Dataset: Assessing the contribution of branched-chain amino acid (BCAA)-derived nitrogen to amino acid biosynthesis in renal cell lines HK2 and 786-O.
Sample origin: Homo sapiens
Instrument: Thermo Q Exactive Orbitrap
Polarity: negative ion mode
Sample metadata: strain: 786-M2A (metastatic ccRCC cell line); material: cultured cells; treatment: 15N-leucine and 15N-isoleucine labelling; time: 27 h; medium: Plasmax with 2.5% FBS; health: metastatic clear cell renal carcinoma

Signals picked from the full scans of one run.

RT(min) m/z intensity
17.54 182.988 1.2e6
17.54 250.939 1.1e6
17.54 84.991 1.1e6
17.56 202.952 4.0e6
17.56 726.747 9.7e5
17.58 116.959 2.8e6
17.58 693.760 1.5e6
17.58 620.783 1.5e6
17.58 673.765 1.3e6
17.60 408.854 6.8e6
17.60 567.801 1.6e6
17.60 461.837 1.1e6
17.63 628.770 6.3e6
17.63 355.872 6.0e6
17.63 375.868 4.7e6
17.63 562.798 3.8e6
17.63 734.734 2.1e6
17.65 416.841 2.2e7
17.65 456.834 7.9e6
17.65 522.805 6.4e6
17.65 94.980 3.5e6
17.65 139.975 3.3e6
17.65 500.824 3.1e6
17.67 350.870 1.9e7
17.67 644.744 2.0e6
17.67 328.888 1.6e6
17.67 383.856 1.5e6
17.67 284.898 1.3e6
17.67 372.877 1.1e6
17.69 310.877 2.6e7
17.69 538.779 3.1e6
17.69 472.808 2.8e6
17.69 363.859 1.9e6
17.69 578.772 1.7e6
17.69 424.828 1.3e6
17.71 244.905 3.2e7
17.71 204.913 3.1e7
17.71 178.934 1.4e7
17.71 288.895 4.0e6
17.71 516.798 1.7e6
17.71 394.860 1.2e6
17.71 293.898 1.2e6
17.73 182.931 1.0e7
17.73 326.851 8.3e6
17.73 432.815 7.2e6
17.73 138.941 6.9e6
17.73 366.843 6.3e6
17.73 222.923 1.8e6
17.73 304.869 1.8e6
17.73 554.753 1.1e6
17.75 200.941 5.3e6
17.75 448.789 1.9e6
17.75 382.817 1.6e6
17.77 116.959 1.3e7
17.77 220.887 8.7e6
17.77 260.879 8.4e6
17.77 342.825 1.7e6
17.79 100.985 3.6e7
17.79 160.949 6.5e6
17.79 276.853 1.0e6
17.82 139.975 5.2e6
17.82 94.980 4.0e6
17.82 95.986 3.3e6
17.82 156.952 1.5e6
17.82 198.905 1.2e6
17.92 100.985 2.2e7
17.92 80.012 1.8e6
17.94 90.971 2.2e6
18.03 94.980 4.5e6
18.03 90.971 2.7e6
18.03 87.045 1.4e6
18.13 91.022 2.7e6
18.13 101.061 2.4e6
18.13 93.034 1.7e6
18.13 143.107 1.1e6
18.20 90.971 3.1e6
18.30 100.985 1.2e7
18.41 91.022 2.7e6
18.41 116.928 1.0e6
18.47 94.980 4.7e6
18.47 90.971 3.4e6
18.47 94.993 1.2e6
18.56 94.980 5.2e6
18.56 90.971 3.4e6
18.56 96.969 1.1e6
18.60 100.985 9.0e6
18.60 87.045 1.5e6
18.62 91.022 2.7e6
18.66 93.034 1.7e6
18.66 94.993 1.4e6
18.73 143.107 1.0e6
18.81 100.985 6.2e6
18.88 94.993 1.3e6
18.88 144.975 1.2e6
18.90 91.022 2.7e6
18.92 143.107 1.0e6
18.98 143.107 1.0e6
19.01 172.957 1.1e6
19.11 94.980 5.4e6
19.16 90.971 3.9e6
19.22 94.980 4.9e6
19.24 94.993 1.5e6
19.37 94.993 1.6e6
19.43 91.022 2.6e6
19.46 143.107 9.9e5
19.46 156.943 9.6e5
19.50 91.022 2.7e6
19.54 94.980 4.6e6
19.59 94.980 5.0e6
19.59 90.971 4.0e6
19.63 143.107 1.0e6
19.67 94.993 1.7e6
19.69 194.905 2.6e6
19.72 90.971 3.8e6
19.74 93.034 1.6e6
19.80 94.993 1.8e6
19.80 143.107 1.0e6
19.84 172.957 1.0e6
19.87 90.971 4.1e6
19.91 91.022 2.5e6
20.00 94.993 1.9e6
20.02 94.980 4.9e6
20.02 143.107 1.0e6
20.04 100.985 2.8e6
20.13 143.107 1.0e6
20.15 91.022 2.6e6
20.25 172.957 1.0e6
20.27 90.971 4.2e6
20.32 116.928 2.1e6
20.40 172.957 9.7e5
20.45 143.107 1.0e6
20.47 94.980 4.6e6
20.47 90.971 4.3e6
20.47 94.993 2.1e6
20.51 94.980 4.8e6
20.51 91.022 2.6e6
20.60 94.993 2.1e6
20.71 143.107 9.8e5
20.75 94.980 4.9e6
20.75 94.993 2.2e6
20.96 94.980 4.8e6
21.09 172.957 1.1e6
21.09 143.107 1.0e6
21.11 93.034 1.6e6
21.18 94.980 4.8e6
21.18 143.107 1.0e6
21.20 91.022 2.7e6
21.37 94.980 4.5e6
21.50 94.980 4.4e6
21.50 143.107 1.0e6
21.52 90.971 2.0e6
21.67 93.034 1.8e6
21.67 172.957 1.6e6
21.74 143.107 1.1e6
21.76 94.980 4.3e6
21.78 172.957 1.7e6
21.96 90.971 1.6e6
22.02 143.107 1.1e6
22.24 143.107 1.1e6
22.39 94.980 4.2e6
22.41 143.107 1.1e6
22.45 90.971 1.4e6
22.62 90.971 1.3e6
22.69 93.034 1.9e6
22.69 87.045 1.5e6
22.75 143.107 1.1e6
22.80 94.980 4.2e6
22.95 93.034 2.0e6
23.05 90.971 1.1e6
23.18 93.034 1.9e6
23.29 101.061 2.4e6
23.31 143.107 1.1e6
23.44 94.980 4.1e6
23.70 93.034 1.9e6
23.76 94.980 4.0e6
23.87 143.107 1.1e6
24.02 93.034 1.9e6
24.09 172.957 2.5e6
24.09 143.107 1.1e6
24.17 143.107 1.1e6
24.28 94.980 3.8e6
24.28 172.957 2.3e6
24.39 172.957 2.4e6
24.39 143.107 1.1e6
24.47 143.107 1.0e6
24.58 93.034 1.9e6
24.60 143.107 1.1e6
24.67 94.980 4.1e6
24.67 172.957 2.6e6
24.69 143.107 1.1e6
24.80 94.980 3.8e6
